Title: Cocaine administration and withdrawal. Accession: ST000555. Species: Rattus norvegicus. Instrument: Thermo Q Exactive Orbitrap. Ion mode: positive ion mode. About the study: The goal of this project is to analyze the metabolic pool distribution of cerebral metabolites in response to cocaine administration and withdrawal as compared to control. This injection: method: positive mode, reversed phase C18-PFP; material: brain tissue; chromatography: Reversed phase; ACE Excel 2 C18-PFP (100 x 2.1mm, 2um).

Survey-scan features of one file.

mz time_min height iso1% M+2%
634.7 4.72 1.2e5 22 -
535.9 4.72 1.0e5 - -
630.8 4.72 7.7e4 65 -
240.2 4.72 7.4e4 - -
624.4 4.72 6.8e4 - -
517.7 4.72 6.4e4 41 -
627.9 4.72 5.8e4 - -
530.4 4.72 5.1e4 - -
615.8 4.72 4.7e4 - -
793.4 4.72 4.7e4 - -
525.6 4.72 4.4e4 - -
533.5 4.72 3.7e4 - -
244.2 4.73 1.1e5 - -
543.0 4.73 1.0e5 - -
647.9 4.73 1.0e5 - -
640.2 4.73 8.9e4 41 29
649.1 4.73 8.7e4 27 -
636.7 4.73 8.0e4 - -
646.9 4.73 7.8e4 - -
804.3 4.73 6.0e4 - -
633.3 4.73 5.8e4 - -
539.0 4.73 4.8e4 - -
537.9 4.73 4.1e4 - -
549.6 4.74 1.2e5 - -
656.8 4.74 1.0e5 - -
655.9 4.74 1.0e5 - -
547.0 4.74 9.2e4 - -
539.9 4.74 7.9e4 44 -
643.7 4.74 7.4e4 28 -
543.9 4.74 6.3e4 - -
268.3 4.74 6.1e4 - -
551.2 4.74 5.9e4 - -
272.2 4.74 5.3e4 - -
652.3 4.74 5.0e4 43 -
645.5 4.74 5.0e4 - -
532.5 4.74 4.7e4 - -
664.7 4.74 1.5e5 29 -
673.4 4.74 9.1e4 61 -
379.2 4.74 7.6e4 27 -
657.9 4.74 7.6e4 38 -
670.2 4.74 5.7e4 28 -
663.1 4.74 5.4e4 - -
554.1 4.74 4.4e4 - -
330.2 4.74 4.4e4 - -
562.2 4.74 4.3e4 53 -
555.0 4.74 4.3e4 41 -
401.4 4.74 4.2e4 39 -
564.4 4.75 1.5e5 38 -
571.6 4.75 9.9e4 - -
666.6 4.75 4.8e4 - -
678.7 4.75 4.2e4 - -
426.1 4.75 3.9e4 - -
567.4 4.75 3.9e4 - -
683.2 4.75 3.4e4 - -
395.2 4.75 3.3e4 - -
578.9 4.76 1.1e5 60 29
572.6 4.76 6.6e4 - -
684.2 4.76 6.0e4 - -
691.1 4.76 5.0e4 46 -
569.0 4.76 4.7e4 54 -
228.2 4.77 1.3e5 - -
587.1 4.77 7.0e4 40 -
586.1 4.77 6.2e4 - -
282.3 4.77 4.6e4 - -
576.3 4.77 4.3e4 - -
583.5 4.77 3.2e4 - -
593.8 4.77 6.5e4 55 -
600.8 4.77 5.1e4 - -
338.0 4.77 4.7e4 - -
602.7 4.77 3.8e4 - -
244.2 4.79 1.2e5 - -
409.2 4.80 7.4e4 31 -
422.3 4.80 6.6e4 - -
442.3 4.80 3.3e4 - -
204.9 4.81 1.0e5 - -
207.0 4.81 1.0e5 - -
409.1 4.81 6.7e4 34 -
155.1 4.81 5.2e4 - -
187.0 4.82 1.0e5 - -
336.2 4.82 8.3e4 28 -
242.1 4.84 7.4e4 - -
219.1 4.85 4.7e4 - -
284.1 4.85 5.0e4 - -
214.2 4.85 4.3e4 - -
934.9 4.85 3.6e4 - -
449.1 4.85 3.5e4 - -
404.1 4.85 3.4e4 - -
218.1 4.86 5.5e4 - -
348.1 4.86 5.4e4 - -
95.4 4.86 4.8e4 - -
206.2 4.87 7.6e4 - -
172.4 4.87 7.5e4 - -
176.2 4.87 3.4e4 - -
527.4 4.88 3.2e4 - -
230.1 4.89 5.3e4 - -
183.1 4.89 6.9e4 - -
329.1 4.90 6.3e4 - -
327.0 4.90 6.3e4 - -
344.0 4.90 5.8e4 - -
347.2 4.90 3.7e4 - -
